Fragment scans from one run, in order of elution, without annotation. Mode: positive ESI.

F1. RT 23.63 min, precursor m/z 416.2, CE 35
399.0(100), 398.4(20), 371.3(10), 381.1(7), 372.4(4), 397.5(4), 145.0(3), 363.0(3), 380.1(1), 353.1(1)

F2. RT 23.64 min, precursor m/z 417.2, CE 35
400.0(100), 399.1(72), 401.0(18), 398.4(17), 373.3(7), 382.0(7), 372.4(6), 371.1(5), 145.0(4), 381.0(4)

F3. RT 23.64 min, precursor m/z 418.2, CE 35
401.0(100), 400.3(35), 373.3(22), 374.3(11), 372.4(6), 383.3(5), 399.5(5), 355.2(5), 382.6(4), 145.0(3)

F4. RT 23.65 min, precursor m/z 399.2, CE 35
383.1(100), 145.0(72), 382.1(58), 365.1(21), 127.0(18), 364.3(15), 369.3(7), 355.0(7), 146.1(6), 391.5(5)

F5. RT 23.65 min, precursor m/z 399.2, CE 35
144.9(100), 382.1(98), 381.3(81), 127.0(25), 364.2(25), 363.1(13), 337.3(9), 390.5(8), 146.0(8), 354.3(7)

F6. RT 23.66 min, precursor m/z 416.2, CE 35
398.9(100), 371.2(11), 381.2(6), 372.3(5), 397.5(3), 363.1(3), 145.1(2), 380.5(2), 353.2(2), 406.5(2)

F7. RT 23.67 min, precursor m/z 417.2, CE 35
400.0(100), 399.1(70), 398.5(22), 401.0(9), 373.3(9), 371.3(5), 372.3(5), 382.1(3), 381.2(3), 374.3(3)

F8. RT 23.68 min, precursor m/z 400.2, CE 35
382.0(100), 145.0(96), 381.1(58), 127.1(28), 364.1(25), 363.5(18), 259.1(16), 367.3(10), 391.1(10), 260.3(10)

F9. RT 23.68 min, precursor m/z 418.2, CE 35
401.0(100), 400.3(46), 373.3(31), 374.3(15), 355.2(10), 383.1(8), 399.4(6), 372.2(6), 337.2(4), 385.3(3)

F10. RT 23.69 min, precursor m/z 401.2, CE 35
383.3(100), 145.1(97), 382.3(86), 127.0(39), 365.2(37), 355.2(22), 260.1(21), 337.4(18), 384.2(17), 259.1(16)

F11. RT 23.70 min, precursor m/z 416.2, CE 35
399.0(100), 398.3(22), 371.2(15), 372.3(9), 269.2(7), 381.1(5), 397.5(3), 270.2(3), 384.3(3), 399.9(3)

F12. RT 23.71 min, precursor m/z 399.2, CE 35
145.0(100), 382.1(53), 364.0(35), 383.2(29), 127.0(25), 365.2(14), 381.3(12), 146.0(9), 346.0(5), 238.1(4)

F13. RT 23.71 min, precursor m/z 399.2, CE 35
382.2(100), 145.0(97), 259.2(88), 260.3(56), 381.2(49), 364.2(34), 367.4(29), 127.0(26), 368.2(24), 363.3(19)

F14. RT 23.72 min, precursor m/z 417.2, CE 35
400.0(100), 399.1(28), 372.3(19), 373.4(12), 371.3(7), 270.2(3), 382.2(2), 384.3(2), 269.2(2), 145.1(1)

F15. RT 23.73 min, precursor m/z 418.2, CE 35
401.0(100), 373.3(78), 400.0(76), 374.3(40), 372.4(31), 399.2(8), 355.2(6), 385.3(4), 270.3(4), 383.3(4)

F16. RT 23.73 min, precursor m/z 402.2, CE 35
145.0(100), 384.1(96), 383.1(68), 366.2(40), 127.1(20), 261.2(19), 365.3(19), 259.1(16), 385.5(16), 260.2(15)

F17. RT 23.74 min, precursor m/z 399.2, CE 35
145.0(100), 382.1(45), 364.1(33), 383.1(25), 127.0(23), 365.2(15), 381.4(7), 346.2(7), 146.0(6), 363.5(4)

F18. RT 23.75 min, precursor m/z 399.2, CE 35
145.1(100), 382.0(92), 364.1(36), 259.2(25), 368.3(18), 127.0(17), 260.1(16), 238.2(12), 228.0(9), 146.1(8)

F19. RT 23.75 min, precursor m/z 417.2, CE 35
400.0(100), 372.3(8), 373.4(6), 371.2(2), 382.2(2), 364.2(2), 145.1(1)

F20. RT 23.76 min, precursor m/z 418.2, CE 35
373.3(100), 401.1(88), 400.2(71), 374.3(44), 372.2(22), 399.3(6), 331.4(5), 330.3(3), 145.0(3), 329.2(3)

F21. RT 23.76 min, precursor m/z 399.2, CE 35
145.0(100), 381.1(90), 363.1(52), 380.3(25), 127.0(24), 259.2(22), 345.1(12), 146.1(10), 367.3(8), 353.6(6)

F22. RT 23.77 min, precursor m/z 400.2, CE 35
145.0(100), 381.1(42), 363.1(28), 382.0(27), 127.1(23), 364.2(18), 345.1(5), 346.3(5), 146.1(5), 380.4(5)

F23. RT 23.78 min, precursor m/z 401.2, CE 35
145.0(100), 383.1(85), 365.2(41), 127.0(27), 347.1(11), 146.0(10), 382.4(9), 364.5(7), 239.2(5), 257.1(4)

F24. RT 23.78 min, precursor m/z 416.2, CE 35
401.0(100), 373.3(80), 400.2(63), 374.3(36), 372.2(21), 399.3(7), 331.3(4), 355.3(3), 229.1(3), 383.1(3)

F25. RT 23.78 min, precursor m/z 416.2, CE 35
400.1(100), 399.4(20), 372.3(12), 373.3(8), 371.3(2), 382.3(2), 144.9(2), 364.3(2), 381.6(1)

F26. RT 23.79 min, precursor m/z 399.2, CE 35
145.0(100), 381.2(61), 363.2(32), 127.0(28), 380.2(24), 345.3(15), 259.1(11), 362.6(11), 237.1(7), 146.1(7)

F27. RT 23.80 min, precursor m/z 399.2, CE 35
145.0(100), 382.1(52), 364.0(31), 383.1(25), 127.0(25), 365.2(17), 346.1(8), 146.1(6), 381.4(6), 347.1(4)

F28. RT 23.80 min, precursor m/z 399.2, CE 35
145.0(100), 382.1(66), 127.0(25), 364.2(23), 259.1(22), 363.6(18), 346.2(17), 381.0(16), 316.4(12), 256.3(7)

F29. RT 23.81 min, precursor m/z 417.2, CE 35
400.0(100), 399.3(13), 372.3(9), 373.4(7), 382.2(3), 371.3(3), 364.1(2), 145.0(1), 398.5(1)

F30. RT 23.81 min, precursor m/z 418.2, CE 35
373.3(100), 401.0(81), 374.3(58), 372.4(24), 400.1(22), 331.3(6), 355.2(4), 382.8(3), 329.3(2), 229.0(2)

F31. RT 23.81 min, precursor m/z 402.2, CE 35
145.0(100), 384.2(99), 366.2(44), 383.2(35), 127.0(30), 146.1(15), 348.2(11), 386.3(8), 365.5(8), 261.1(7)

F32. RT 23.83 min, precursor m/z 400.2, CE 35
145.0(100), 381.2(42), 382.0(33), 363.0(30), 127.0(26), 364.1(21), 380.5(8), 146.0(6), 346.2(6), 345.1(5)

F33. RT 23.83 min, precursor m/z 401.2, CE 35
144.9(100), 383.0(89), 365.2(38), 127.0(29), 347.1(14), 382.2(12), 364.6(10), 146.0(7), 239.1(6), 257.2(4)

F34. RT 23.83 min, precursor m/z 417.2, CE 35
400.0(100), 399.3(24), 372.3(11), 373.3(7), 382.0(3), 371.2(3), 145.1(2), 364.1(2)

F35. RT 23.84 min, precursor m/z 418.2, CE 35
401.0(100), 373.3(64), 400.0(43), 374.3(30), 372.3(16), 399.3(7), 355.2(5), 331.3(4), 330.3(3), 382.1(2)

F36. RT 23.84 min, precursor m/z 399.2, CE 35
381.0(100), 145.0(89), 363.3(34), 127.1(24), 380.0(16), 362.4(15), 345.2(12), 259.2(8), 389.7(7), 146.1(6)

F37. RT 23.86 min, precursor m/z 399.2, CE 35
145.0(100), 381.9(53), 364.2(33), 127.0(24), 383.1(24), 365.1(17), 146.0(7), 346.2(7), 238.1(5), 363.5(5)

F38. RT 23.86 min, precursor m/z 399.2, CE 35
145.0(100), 381.2(73), 382.1(72), 364.3(25), 127.1(21), 259.1(19), 390.6(17), 346.1(15), 363.2(12), 355.4(11)

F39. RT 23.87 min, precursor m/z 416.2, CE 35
400.9(100), 373.3(65), 399.9(56), 374.3(32), 372.4(25), 355.3(10), 408.5(4), 331.4(4), 337.3(3), 399.0(3)

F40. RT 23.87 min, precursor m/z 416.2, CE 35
400.1(100), 399.5(45), 372.3(18), 373.4(12), 371.2(10), 398.5(6), 382.2(3), 145.0(2), 363.5(2), 364.3(2)

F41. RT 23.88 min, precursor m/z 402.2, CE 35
384.1(100), 144.9(62), 383.1(36), 366.1(20), 392.8(19), 385.3(18), 127.1(17), 357.3(16), 356.2(12), 338.3(10)

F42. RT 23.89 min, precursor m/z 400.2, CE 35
145.0(100), 381.2(45), 382.1(44), 363.2(29), 127.1(24), 364.2(21), 380.5(11), 345.2(8), 346.2(7), 146.0(6)

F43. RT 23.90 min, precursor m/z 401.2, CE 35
383.2(100), 145.1(85), 382.1(67), 365.2(33), 355.1(19), 127.0(18), 384.3(15), 356.2(14), 347.3(14), 369.2(13)

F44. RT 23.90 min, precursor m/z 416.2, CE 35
401.1(100), 400.4(47), 373.3(27), 374.3(15), 355.3(14), 337.3(7), 372.2(6), 354.6(4), 399.4(4), 383.2(3)

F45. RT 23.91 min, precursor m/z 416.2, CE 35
400.0(100), 399.2(38), 373.4(17), 372.2(15), 371.1(10), 382.1(6), 408.1(5), 381.3(4), 385.2(3), 384.3(3)

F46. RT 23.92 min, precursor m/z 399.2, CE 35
381.1(100), 145.0(65), 380.2(26), 363.2(26), 127.1(16), 389.5(14), 382.3(12), 353.7(12), 307.6(11), 390.3(10)

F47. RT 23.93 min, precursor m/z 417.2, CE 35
400.0(100), 399.1(89), 398.4(21), 371.3(14), 373.3(11), 397.6(9), 372.3(8), 355.3(7), 381.2(7), 400.9(4)

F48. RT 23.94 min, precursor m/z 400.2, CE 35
382.0(100), 145.0(69), 364.1(31), 381.3(28), 127.0(19), 383.4(16), 253.9(14), 390.9(13), 363.3(11), 355.1(11)

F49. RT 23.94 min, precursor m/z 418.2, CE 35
401.1(100), 400.4(80), 355.2(60), 373.2(59), 374.3(27), 337.3(19), 382.4(18), 372.2(15), 399.3(8), 385.3(7)

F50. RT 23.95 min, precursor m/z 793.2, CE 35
257.2(100), 258.2(60), 256.2(53), 259.2(40), 438.2(29), 255.1(23), 437.3(23), 358.1(19), 439.2(15), 260.2(15)

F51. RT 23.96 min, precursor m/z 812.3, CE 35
268.2(100), 267.2(89), 269.2(54), 266.3(53), 448.2(23), 366.3(23), 449.3(23), 367.2(18), 265.2(17), 447.2(13)

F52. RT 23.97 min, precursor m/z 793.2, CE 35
257.2(100), 258.2(68), 256.2(56), 259.1(40), 255.1(30), 438.3(22), 437.2(22), 260.1(17), 358.1(17), 359.1(16)

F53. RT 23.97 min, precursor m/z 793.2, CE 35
257.2(100), 256.2(64), 255.2(61), 259.2(49), 258.2(49), 358.1(23), 438.2(22), 437.3(22), 436.2(21), 357.1(21)

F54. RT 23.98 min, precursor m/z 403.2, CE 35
385.1(100), 384.5(65), 357.2(36), 371.2(27), 257.2(24), 370.5(20), 386.2(20), 394.0(19), 358.2(18), 239.1(17)

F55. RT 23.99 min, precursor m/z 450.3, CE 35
407.3(100), 434.5(98), 417.1(94), 399.2(47), 408.4(47), 256.0(36), 433.8(33), 257.2(31), 364.3(14), 381.2(13)

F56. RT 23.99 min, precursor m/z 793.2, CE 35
257.1(100), 256.2(70), 258.2(65), 259.2(38), 255.1(31), 437.2(24), 438.2(20), 358.1(19), 260.2(16), 436.2(15)

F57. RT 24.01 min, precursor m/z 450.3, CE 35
256.1(100), 416.2(89), 255.2(76), 417.1(73), 257.1(66), 434.1(46), 433.2(44), 398.3(42), 399.2(32), 408.3(30)

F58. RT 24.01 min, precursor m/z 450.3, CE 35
416.3(100), 433.2(80), 406.2(79), 256.0(48), 255.1(45), 398.3(36), 407.3(30), 434.0(23), 257.0(19), 415.4(18)

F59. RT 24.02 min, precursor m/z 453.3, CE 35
408.3(100), 418.2(55), 435.3(54), 409.4(49), 257.1(31), 255.9(20), 400.2(19), 258.0(17), 436.1(8), 417.2(7)

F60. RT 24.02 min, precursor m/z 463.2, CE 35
447.7(100), 430.3(93), 420.3(48), 429.5(28), 421.3(23), 412.0(16), 419.3(14), 171.1(9), 404.4(6), 394.1(6)

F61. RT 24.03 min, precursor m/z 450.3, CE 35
405.2(100), 415.1(68), 432.4(54), 255.0(28), 254.1(20), 397.2(20), 257.1(20), 256.1(20), 404.3(15), 361.4(14)

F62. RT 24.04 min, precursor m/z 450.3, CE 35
256.1(100), 255.3(75), 257.1(65), 416.2(65), 417.3(61), 434.1(30), 254.5(30), 398.2(29), 433.3(28), 408.4(25)

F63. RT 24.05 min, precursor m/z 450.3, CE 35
416.3(100), 406.3(78), 256.0(68), 433.5(62), 398.3(50), 255.1(46), 407.4(29), 257.2(27), 415.3(25), 432.8(20)

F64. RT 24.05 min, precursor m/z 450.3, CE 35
405.2(100), 415.1(98), 432.3(91), 255.0(51), 256.1(38), 397.2(34), 433.3(24), 406.3(20), 369.4(19), 253.9(18)

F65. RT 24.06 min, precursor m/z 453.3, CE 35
408.3(100), 409.3(51), 435.4(42), 257.1(28), 418.3(27), 256.1(23), 258.1(12), 400.4(9), 444.1(7), 434.8(6)

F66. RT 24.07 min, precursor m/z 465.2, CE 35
430.2(100), 447.7(75), 429.5(32), 420.3(29), 447.0(21), 412.2(18), 419.3(14), 171.2(10), 421.3(10), 455.6(8)

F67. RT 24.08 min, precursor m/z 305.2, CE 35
287.1(100), 288.1(31), 164.1(21), 182.1(18), 152.1(9), 170.1(7), 165.1(4), 183.2(3), 153.1(1), 136.0(1)

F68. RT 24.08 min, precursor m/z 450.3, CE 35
407.3(100), 417.2(83), 434.4(64), 256.1(48), 257.0(42), 408.3(39), 255.2(29), 399.1(18), 258.1(13), 435.3(11)

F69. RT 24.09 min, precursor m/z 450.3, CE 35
433.5(100), 416.2(64), 256.0(60), 255.1(54), 406.2(51), 257.1(31), 398.4(26), 415.4(25), 407.3(24), 363.4(14)

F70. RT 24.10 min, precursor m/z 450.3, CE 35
432.4(100), 415.3(84), 255.1(77), 405.3(53), 433.1(42), 256.1(39), 361.2(33), 404.3(30), 254.0(29), 397.1(25)

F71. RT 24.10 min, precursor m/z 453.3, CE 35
408.4(100), 435.4(43), 418.2(41), 409.4(40), 257.0(34), 256.0(20), 258.1(16), 400.3(13), 434.8(10), 407.5(9)

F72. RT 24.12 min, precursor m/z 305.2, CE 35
287.1(100), 288.2(32), 164.1(16), 182.1(16), 152.1(8), 170.0(7), 165.2(4), 260.2(4), 183.1(3), 259.3(3)

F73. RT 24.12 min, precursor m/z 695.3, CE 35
663.3(100), 556.3(35), 538.3(33), 676.3(18), 662.7(17), 645.4(12), 677.4(11), 644.4(5), 643.3(4), 631.3(3)

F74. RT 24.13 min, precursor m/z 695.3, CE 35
663.3(100), 664.3(91), 538.3(28), 556.3(26), 539.3(19), 677.4(17), 557.3(16), 646.3(10), 678.4(9), 645.4(8)

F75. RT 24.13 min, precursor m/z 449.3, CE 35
433.4(100), 406.3(74), 255.9(60), 416.4(47), 415.6(38), 255.0(35), 398.3(30), 407.4(29), 434.1(21), 432.7(21)

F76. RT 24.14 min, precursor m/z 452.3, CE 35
407.3(100), 434.3(91), 408.4(64), 417.3(41), 256.2(41), 434.9(38), 443.0(31), 255.1(27), 257.1(25), 399.1(20)

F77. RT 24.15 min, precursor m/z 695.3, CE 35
663.2(100), 556.3(46), 538.3(36), 664.3(24), 539.3(10), 675.3(9), 676.4(7), 645.4(7), 557.4(7), 677.4(5)

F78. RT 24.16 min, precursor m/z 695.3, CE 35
663.3(100), 664.3(92), 556.3(27), 538.3(24), 539.3(21), 557.3(18), 677.4(15), 645.4(11), 646.3(9), 678.5(8)

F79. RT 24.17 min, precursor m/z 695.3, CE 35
664.2(100), 665.3(82), 539.3(25), 557.4(18), 540.3(16), 558.3(13), 646.4(10), 678.3(10), 556.6(9), 647.2(7)

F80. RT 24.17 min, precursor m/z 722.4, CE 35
691.3(100), 692.4(97), 578.4(27), 560.5(24), 561.5(20), 690.5(19), 579.4(17), 674.3(12), 580.4(12), 562.5(11)

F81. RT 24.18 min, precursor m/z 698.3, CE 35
666.2(100), 665.3(48), 559.4(21), 541.3(18), 540.4(15), 558.3(13), 648.3(9), 557.3(8), 539.5(8), 664.6(6)

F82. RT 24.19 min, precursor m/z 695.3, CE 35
663.2(100), 556.3(48), 538.3(37), 664.3(36), 539.3(11), 557.3(11), 675.4(9), 645.3(9), 677.3(7), 676.4(7)

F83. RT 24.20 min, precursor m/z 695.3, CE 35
663.3(100), 664.3(50), 556.3(33), 538.3(29), 677.3(11), 539.3(11), 557.4(10), 645.2(7), 646.3(5), 678.4(5)

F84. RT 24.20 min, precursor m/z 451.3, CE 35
406.3(100), 407.3(73), 433.3(48), 299.3(18), 300.3(12), 434.5(10), 442.4(7), 293.3(7), 427.8(7), 388.3(6)

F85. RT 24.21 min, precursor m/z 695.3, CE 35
665.3(100), 664.2(66), 540.4(26), 539.4(25), 557.5(20), 558.3(19), 647.3(13), 679.3(10), 556.6(10), 678.3(9)

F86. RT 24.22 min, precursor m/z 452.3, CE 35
407.3(100), 408.4(49), 434.5(20), 300.2(6), 420.5(5), 442.8(4), 389.2(4), 423.0(3), 416.8(3), 435.4(3)

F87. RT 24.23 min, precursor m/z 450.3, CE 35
433.6(100), 408.3(67), 434.6(54), 256.0(35), 407.3(30), 255.1(28), 409.3(26), 257.1(21), 432.6(14), 406.2(13)

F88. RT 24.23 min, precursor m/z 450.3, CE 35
406.3(100), 407.4(60), 433.4(56), 299.3(34), 300.4(18), 364.4(10), 434.4(9), 419.0(7), 442.0(7), 363.4(6)

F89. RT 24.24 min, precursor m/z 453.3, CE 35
408.4(100), 409.3(46), 435.3(19), 294.1(3), 366.3(3), 199.2(3), 367.3(2), 417.2(2), 365.3(2), 250.3(2)

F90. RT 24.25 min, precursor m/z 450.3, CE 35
405.3(100), 298.2(51), 299.2(48), 432.2(47), 406.4(35), 369.3(21), 440.9(20), 433.3(19), 414.4(17), 417.7(16)

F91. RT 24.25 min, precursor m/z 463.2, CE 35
430.2(100), 429.5(31), 447.5(27), 420.3(15), 412.3(15), 448.2(14), 393.9(12), 446.6(8), 171.3(8), 421.3(6)

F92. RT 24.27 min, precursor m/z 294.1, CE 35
276.1(100), 275.1(89), 248.2(34), 247.2(28), 277.1(11), 249.2(9), 188.0(7), 130.1(5), 231.2(4), 159.2(3)

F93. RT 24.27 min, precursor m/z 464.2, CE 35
431.4(100), 430.7(53), 448.5(39), 421.4(33), 413.3(18), 449.2(18), 422.3(13), 394.9(12), 420.7(11), 447.6(9)

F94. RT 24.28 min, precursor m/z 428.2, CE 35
412.2(100), 411.2(33), 175.2(21), 394.0(21), 157.1(16), 176.1(15), 174.2(15), 270.3(10), 376.2(10), 158.2(10)

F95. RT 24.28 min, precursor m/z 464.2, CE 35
430.3(100), 447.8(46), 412.0(27), 429.6(22), 446.8(16), 420.3(15), 394.1(12), 171.3(7), 421.3(6), 456.1(5)

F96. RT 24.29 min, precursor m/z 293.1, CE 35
275.1(100), 247.1(27), 248.2(4), 188.2(3), 130.0(3), 230.2(2), 249.2(2), 159.1(1), 257.2(1), 205.2(1)

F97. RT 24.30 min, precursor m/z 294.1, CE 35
276.1(100), 275.2(93), 248.2(34), 247.1(28), 277.1(11), 249.2(9), 188.0(8), 130.2(7), 231.1(3), 159.2(3)

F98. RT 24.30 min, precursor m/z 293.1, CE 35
275.1(100), 247.2(25), 188.1(4), 248.2(3), 130.1(3), 230.1(2), 249.2(2), 176.1(1), 257.2(1), 159.2(1)

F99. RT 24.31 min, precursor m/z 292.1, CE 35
274.2(100), 246.1(26), 188.1(4), 247.1(3), 130.0(3), 229.0(2), 256.1(1), 248.2(1), 159.3(1), 175.1(1)

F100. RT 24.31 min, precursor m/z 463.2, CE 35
430.0(100), 412.1(34), 447.4(27), 448.1(19), 394.2(17), 420.3(17), 256.1(13), 171.2(10), 421.3(8), 411.5(7)

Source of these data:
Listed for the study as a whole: Medicago truncatula, blank sample
MS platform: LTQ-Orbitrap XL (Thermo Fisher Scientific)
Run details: organism: Medicago truncatula; tissue: shoot; treatment: 13C-labeled; cultivar: Jemalong A17
Title: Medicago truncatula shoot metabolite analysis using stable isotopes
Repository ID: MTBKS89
